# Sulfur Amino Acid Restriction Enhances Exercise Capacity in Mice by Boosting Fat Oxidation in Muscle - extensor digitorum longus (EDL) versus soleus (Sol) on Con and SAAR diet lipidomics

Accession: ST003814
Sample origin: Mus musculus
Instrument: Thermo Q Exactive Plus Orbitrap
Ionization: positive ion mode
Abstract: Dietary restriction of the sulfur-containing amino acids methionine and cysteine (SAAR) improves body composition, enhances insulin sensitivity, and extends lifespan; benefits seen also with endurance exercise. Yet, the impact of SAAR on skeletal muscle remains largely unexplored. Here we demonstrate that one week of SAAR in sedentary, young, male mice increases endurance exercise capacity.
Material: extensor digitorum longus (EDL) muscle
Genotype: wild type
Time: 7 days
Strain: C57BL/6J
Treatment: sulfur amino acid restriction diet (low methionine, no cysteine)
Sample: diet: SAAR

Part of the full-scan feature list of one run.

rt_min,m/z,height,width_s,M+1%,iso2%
5.63,699.106,1.6e6,9,96,-
5.63,713.782,1.5e6,9,101,-
5.63,539.845,6.3e5,7,36,-
5.63,540.096,5.9e5,10,-,-
5.63,747.792,5.3e5,10,95,-
5.63,528.839,5.0e5,7,74,-
5.63,529.089,4.6e5,7,-,-
5.63,734.120,1.9e5,6,-,-
5.65,728.457,1.3e6,9,101,-
5.65,551.102,6.4e5,9,-,-
5.65,562.109,6.2e5,9,34,-
5.65,550.852,5.8e5,9,70,-
5.65,576.610,4.6e5,11,-,-
5.65,762.467,4.4e5,10,108,-
5.65,576.359,4.1e5,10,68,-
5.65,587.617,3.9e5,10,-,-
5.65,587.366,3.5e5,9,97,-
5.65,598.371,3.4e5,10,72,-
5.65,565.352,3.4e5,9,-,-
5.67,743.132,1.2e6,7,108,-
5.67,757.807,1.2e6,9,107,-
5.67,573.115,7.2e5,9,-,-
5.67,561.858,5.9e5,9,-,-
5.67,777.143,3.9e5,10,111,-
5.67,609.379,3.7e5,9,59,-
5.67,791.818,3.2e5,10,137,-
5.70,772.483,1.1e6,7,105,-
5.70,787.158,8.7e5,9,132,-
5.70,584.122,8.1e5,9,-,-
5.70,594.877,6.9e5,7,64,-
5.70,572.864,6.3e5,9,73,-
5.70,583.871,5.8e5,9,87,-
5.70,598.623,3.9e5,11,-,-
5.70,620.385,3.8e5,10,81,-
5.70,609.630,3.8e5,10,-,-
5.70,620.636,3.7e5,10,-,-
5.70,642.649,3.5e5,10,-,-
5.70,806.493,2.8e5,10,131,-
5.70,584.623,2.5e5,6,-,-
5.72,801.834,8.3e5,9,143,-
5.72,606.135,8.1e5,7,-,-
5.72,816.509,7.9e5,9,119,-
5.72,595.128,7.2e5,10,37,-
5.72,605.884,5.9e5,9,-,-
5.72,616.891,5.6e5,9,85,-
5.72,631.643,3.6e5,10,-,-
5.72,664.662,3.4e5,7,-,-
5.72,631.392,3.1e5,10,93,-
5.72,653.405,3.1e5,9,80,-
5.72,821.169,3.0e5,9,93,-
5.72,653.656,2.7e5,10,-,-
5.72,642.397,2.7e5,13,87,-
5.72,835.845,2.4e5,9,129,-
5.72,850.855,2.2e5,11,-,-
5.74,617.141,8.3e5,7,-,-
5.74,831.185,6.8e5,9,133,-
5.74,639.155,6.6e5,9,-,-
5.74,845.860,6.2e5,9,126,-
5.74,628.148,6.1e5,9,-,-
5.74,627.897,5.0e5,10,83,-
5.74,664.414,3.4e5,17,66,-
5.74,675.669,3.0e5,11,-,-
5.74,865.529,2.5e5,9,-,-
5.74,675.920,2.5e5,7,-,-
5.74,617.643,2.5e5,9,-,-
5.77,650.161,6.6e5,9,-,-
5.77,860.536,6.6e5,9,122,-
5.77,638.904,5.3e5,7,97,-
5.77,875.211,5.2e5,7,144,-
5.77,649.910,4.9e5,9,127,-
5.77,686.675,3.5e5,7,-,-
5.77,697.933,2.4e5,7,67,-
5.77,628.649,2.3e5,7,-,-
5.77,686.926,2.3e5,6,-,-
5.77,894.881,2.1e5,6,-,-
5.79,672.174,6.9e5,9,41,-
5.79,661.168,6.7e5,7,41,-
5.79,682.930,4.9e5,9,92,-
5.79,889.887,4.6e5,9,145,-
5.79,660.917,4.5e5,9,112,-
5.79,671.924,4.2e5,9,102,-
5.79,730.702,3.1e5,6,-,-
5.79,550.152,2.5e5,6,-,-
5.79,708.440,2.3e5,16,-,-
5.79,541.146,2.3e5,6,-,-
5.82,705.194,6.3e5,7,43,-
5.82,694.187,5.9e5,9,45,-
5.82,683.181,5.8e5,7,46,-
5.82,693.936,4.9e5,9,123,-
5.82,919.238,4.3e5,9,154,-
5.82,704.943,4.3e5,6,115,-
5.82,904.562,4.2e5,7,164,-
5.82,933.913,4.1e5,7,121,-
5.82,719.695,3.0e5,9,-,-
5.82,558.957,2.8e5,6,-,-
5.82,697.682,2.3e5,9,-,-
5.82,549.951,2.3e5,6,-,-
5.82,719.946,1.9e5,6,-,-
5.84,716.200,6.8e5,7,-,-
5.84,738.213,6.7e5,7,51,-
5.84,727.207,6.4e5,7,46,-
5.84,727.458,6.0e5,8,-,-
5.84,594.178,4.5e5,7,-,-
5.84,715.949,4.2e5,7,107,-
5.84,977.939,4.1e5,6,121,-
5.84,963.598,4.0e5,8,101,-
5.84,726.956,3.9e5,8,-,-
5.84,576.567,3.6e5,7,-,-
5.84,585.373,3.5e5,10,-,-
5.84,576.768,3.5e5,6,-,-
5.84,948.588,3.4e5,7,170,-
5.84,585.573,3.3e5,6,-,-
5.84,716.702,2.8e5,8,-,-
5.84,708.689,2.4e5,7,-,-
5.84,593.977,2.1e5,7,-,-
5.86,760.226,7.7e5,7,58,-
5.86,749.220,7.0e5,7,47,-
5.86,760.477,6.5e5,7,-,-
5.86,770.982,4.7e5,7,124,-
5.86,737.963,4.7e5,8,141,-
5.86,748.969,4.6e5,7,131,-
5.86,611.788,4.0e5,6,-,-
5.86,759.976,4.0e5,7,-,-
5.86,602.983,3.9e5,8,-,-
5.86,603.184,3.7e5,8,-,-
5.86,992.949,2.6e5,10,109,-
5.86,602.782,2.4e5,8,-,-
5.89,771.233,7.6e5,7,-,-
5.89,782.240,7.6e5,7,56,-
5.89,793.246,7.1e5,8,-,-
5.89,782.490,6.0e5,10,-,-
5.89,647.009,5.3e5,10,-,-
5.89,620.593,4.9e5,8,-,-
5.89,638.204,4.8e5,7,-,-
5.89,620.794,4.6e5,7,-,-
5.89,629.399,4.3e5,10,-,-
5.89,781.989,3.6e5,10,-,-
5.89,629.599,3.4e5,7,-,-
5.89,771.734,3.3e5,10,-,-
5.89,629.198,3.1e5,7,-,-
5.89,638.003,2.6e5,8,-,-
5.89,647.410,2.5e5,8,-,-
5.91,815.259,6.5e5,10,68,-
5.91,837.523,6.5e5,7,-,-
5.91,804.253,6.4e5,8,59,-
5.91,655.815,5.4e5,7,-,-
5.91,826.015,5.3e5,8,162,-
5.91,804.002,4.6e5,8,137,-
5.91,792.995,4.4e5,6,129,-
5.91,656.015,4.3e5,8,-,-
5.91,815.009,4.1e5,10,154,-
5.91,647.210,4.0e5,7,-,-
5.91,638.605,3.4e5,6,-,-
5.91,673.224,3.4e5,8,-,-
5.91,646.809,3.1e5,7,-,-
5.91,655.614,3.0e5,8,-,-
5.91,656.215,2.8e5,8,-,-
5.93,837.272,7.1e5,7,-,-
5.93,848.279,6.9e5,10,-,-
5.93,826.266,6.1e5,8,56,-
5.93,673.425,4.9e5,7,-,-
5.93,700.041,4.6e5,7,-,-
5.93,682.230,4.6e5,7,-,-
5.93,699.840,4.5e5,8,-,-
5.93,673.625,4.3e5,8,-,-
5.93,848.028,4.2e5,8,158,-
5.93,837.021,3.9e5,7,-,-
5.93,859.035,3.7e5,10,124,-
5.93,664.820,3.7e5,10,-,-
5.93,691.236,3.6e5,7,-,-
5.93,837.774,3.6e5,8,-,-
5.93,673.826,3.2e5,7,-,-
5.93,690.835,3.1e5,6,-,-
5.93,564.193,3.1e5,7,-,-
5.93,699.639,3.0e5,6,-,-
5.93,682.631,2.6e5,7,-,-
5.93,564.360,2.3e5,8,-,-
5.96,870.543,6.4e5,7,-,-
5.96,881.549,5.8e5,8,-,-
5.96,859.286,5.6e5,8,73,-
5.96,892.305,5.3e5,7,56,-
5.96,870.292,4.7e5,8,68,-
5.96,691.035,4.5e5,10,-,-
5.96,726.256,4.4e5,7,-,-
5.96,881.299,4.1e5,8,96,-
5.96,726.457,4.1e5,7,-,-
5.96,903.562,3.7e5,8,-,-
5.96,914.569,3.7e5,11,-,-
5.96,708.846,3.6e5,10,-,-
5.96,708.646,3.4e5,8,-,-
5.96,870.041,3.4e5,8,-,-
5.96,914.319,3.3e5,8,-,-
5.96,709.047,3.2e5,10,-,-
5.96,700.241,2.9e5,7,-,-
5.96,601.049,2.8e5,6,-,-
5.96,593.544,2.8e5,6,-,-
5.96,726.657,2.5e5,8,-,-
5.96,717.852,2.4e5,7,-,-
5.96,571.698,2.2e5,6,-,-
5.98,903.311,4.1e5,7,97,-
